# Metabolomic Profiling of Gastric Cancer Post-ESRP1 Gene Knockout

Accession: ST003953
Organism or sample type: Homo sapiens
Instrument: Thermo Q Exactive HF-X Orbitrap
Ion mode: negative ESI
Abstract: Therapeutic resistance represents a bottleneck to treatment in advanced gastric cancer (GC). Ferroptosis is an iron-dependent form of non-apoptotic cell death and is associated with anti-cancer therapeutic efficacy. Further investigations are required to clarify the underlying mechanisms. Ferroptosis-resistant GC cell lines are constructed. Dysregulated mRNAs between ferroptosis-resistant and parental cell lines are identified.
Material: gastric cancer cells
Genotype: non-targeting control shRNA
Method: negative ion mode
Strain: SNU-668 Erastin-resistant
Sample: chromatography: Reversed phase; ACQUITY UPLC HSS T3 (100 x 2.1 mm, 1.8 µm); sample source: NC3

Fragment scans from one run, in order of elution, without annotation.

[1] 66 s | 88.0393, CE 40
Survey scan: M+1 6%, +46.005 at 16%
'88.0394': 100
'71.0126': 58
'60.3742': 8
'57.8587': 7
'51.7334': 6

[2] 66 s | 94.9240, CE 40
'78.9579': 100
'94.9240': 5

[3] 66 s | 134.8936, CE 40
'134.8936': 100
'92.0243': 57
'78.9576': 6
'99.9244': 5
'65.0134': 3
'96.9685': 3
'133.0134': 2
'93.0282': 2

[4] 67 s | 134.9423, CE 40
'92.0243': 100
'78.9582': 14
'96.9684': 7
'65.0133': 6
'99.9242': 6
'93.0274': 4
'62.0352': 2

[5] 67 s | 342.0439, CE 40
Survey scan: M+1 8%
'166.0477': 100
'342.0479': 69
'238.0322': 58
'194.0432': 57
'168.0268': 22
'78.9580': 21
'92.9262': 16

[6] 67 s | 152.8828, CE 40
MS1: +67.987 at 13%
'96.9689': 100
'78.9579': 51
'136.9167': 18
'94.9240': 17
'92.9270': 5
'93.0452': 4
'137.0357': 3
'111.0188': 2
'126.9025': 2
'108.1200': 1
'59.9750': 1

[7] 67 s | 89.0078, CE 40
'71.0129': 100
'87.0079': 90

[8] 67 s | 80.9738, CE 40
'67.0373': 100
'53.7869': 77

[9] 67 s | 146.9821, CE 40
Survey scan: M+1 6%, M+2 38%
'89.0233': 100
'120.9541': 23
'104.9588': 11
'144.9555': 9

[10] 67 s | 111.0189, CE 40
'111.0190': 100
'78.9576': 10
'68.9946': 10

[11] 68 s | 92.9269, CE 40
'92.9269': 100
'80.0767': 2
'90.2636': 1

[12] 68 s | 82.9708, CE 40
'68.0399': 100
'69.9633': 97
'80.1443': 92

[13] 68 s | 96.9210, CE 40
'78.9579': 100

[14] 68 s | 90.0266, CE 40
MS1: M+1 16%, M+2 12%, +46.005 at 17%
'90.0268': 100

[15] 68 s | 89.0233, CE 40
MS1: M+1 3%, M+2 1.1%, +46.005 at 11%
'89.0233': 100
'71.0127': 3
'87.0077': 2

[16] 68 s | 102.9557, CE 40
'74.0237': 100
'72.0080': 55
'73.7298': 25

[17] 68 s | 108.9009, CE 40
'108.9008': 100
'78.9580': 45

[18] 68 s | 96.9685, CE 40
'78.9580': 100
'96.9692': 15

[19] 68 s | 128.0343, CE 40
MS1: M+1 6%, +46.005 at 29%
'88.0391': 100
'128.0342': 80

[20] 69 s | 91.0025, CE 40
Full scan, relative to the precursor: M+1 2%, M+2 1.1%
'91.0277': 100

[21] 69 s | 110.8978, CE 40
'110.8979': 100
'78.9579': 66

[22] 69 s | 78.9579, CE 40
'78.9579': 100
'78.9178': 1
'78.9798': 1
'78.9365': 1

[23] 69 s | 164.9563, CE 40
'96.9690': 100
'78.9581': 42
'89.0230': 10
'92.9266': 9
'136.9315': 7
'138.9291': 3
'147.0476': 3
'70.8835': 3

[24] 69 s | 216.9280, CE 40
'96.9694': 100
'78.9580': 74
'198.9189': 17
'168.0433': 15
'127.8697': 7
'96.9216': 7
'92.9263': 5
'148.9485': 4
'77.0128': 4
'89.0234': 4
'173.0968': 3

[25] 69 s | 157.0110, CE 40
'96.9691': 100
'89.0233': 90
'78.9579': 52
'138.9137': 19
'130.9821': 15
'128.8998': 8
'125.8722': 8
'114.9879': 5
'129.0030': 5
'98.9732': 4

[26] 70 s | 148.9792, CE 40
'108.0193': 100
'89.0229': 11
'120.9539': 9
'92.9273': 9
'122.9507': 5
'126.0295': 4

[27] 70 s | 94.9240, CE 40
'78.9580': 100
'94.9240': 6

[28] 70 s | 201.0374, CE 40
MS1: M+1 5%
'89.0232': 100
'154.9147': 10
'201.0394': 6
'145.0595': 5
'78.9575': 5
'135.0313': 4
'156.9992': 4
'155.1772': 3

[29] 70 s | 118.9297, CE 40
'61.9873': 100
'118.9261': 43

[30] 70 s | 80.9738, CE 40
'54.1951': 100

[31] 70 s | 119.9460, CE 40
'61.9872': 100
'94.0294': 12
'60.3719': 11
'80.1558': 10

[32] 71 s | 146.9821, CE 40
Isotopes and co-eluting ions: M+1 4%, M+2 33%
'89.0234': 100
'120.9532': 18
'144.9529': 7
'104.9592': 5

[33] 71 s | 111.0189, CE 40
'111.0187': 100
'63.0167': 10

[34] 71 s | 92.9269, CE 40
'92.9269': 100
'55.2485': 1

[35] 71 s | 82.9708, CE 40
'50.7987': 100
'52.5570': 92
'73.9150': 89

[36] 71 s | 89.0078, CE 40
'71.0129': 100
'87.0077': 95

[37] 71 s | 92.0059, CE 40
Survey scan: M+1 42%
'80.5124': 100

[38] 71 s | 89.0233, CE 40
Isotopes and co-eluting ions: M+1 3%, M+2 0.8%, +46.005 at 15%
'89.0233': 100
'71.0127': 3
'87.0077': 2

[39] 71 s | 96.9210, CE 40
'78.9579': 100
'96.9219': 1

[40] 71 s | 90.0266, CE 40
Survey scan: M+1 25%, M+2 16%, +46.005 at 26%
'90.0267': 100

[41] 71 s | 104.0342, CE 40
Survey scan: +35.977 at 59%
'74.0236': 100
'104.0346': 42
'72.0083': 42

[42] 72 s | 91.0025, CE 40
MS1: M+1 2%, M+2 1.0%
'91.0275': 100

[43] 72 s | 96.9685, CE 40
'78.9580': 100
'96.9692': 15
'79.9558': 1

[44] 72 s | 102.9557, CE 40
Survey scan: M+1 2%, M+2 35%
'74.0240': 100
'72.0078': 63
'82.0260': 16
'54.9593': 16

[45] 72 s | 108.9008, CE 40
'108.9009': 100
'72.4909': 32
'76.3785': 28
'56.0200': 27
'50.8637': 26

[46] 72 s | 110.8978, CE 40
'110.8981': 100
'53.9558': 43
'99.2575': 39
'74.4713': 38
'80.1650': 37

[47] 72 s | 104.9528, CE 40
'71.9711': 100
'62.0899': 87
'97.9887': 84
'53.0600': 83

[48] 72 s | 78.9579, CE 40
'78.9580': 100
'78.9175': 1

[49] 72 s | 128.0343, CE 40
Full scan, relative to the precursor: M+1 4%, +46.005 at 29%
'128.0342': 100
'88.0398': 47
'100.3918': 9
'66.9891': 9
'66.3537': 8

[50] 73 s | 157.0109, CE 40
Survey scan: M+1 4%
'89.0233': 100
'96.9689': 52
'78.9581': 28
'130.9829': 9
'138.9132': 9
'102.9871': 4
'128.9004': 3
'90.0265': 3
'125.8727': 2
'129.0022': 2

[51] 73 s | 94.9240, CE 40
'78.9580': 100
'94.9240': 7
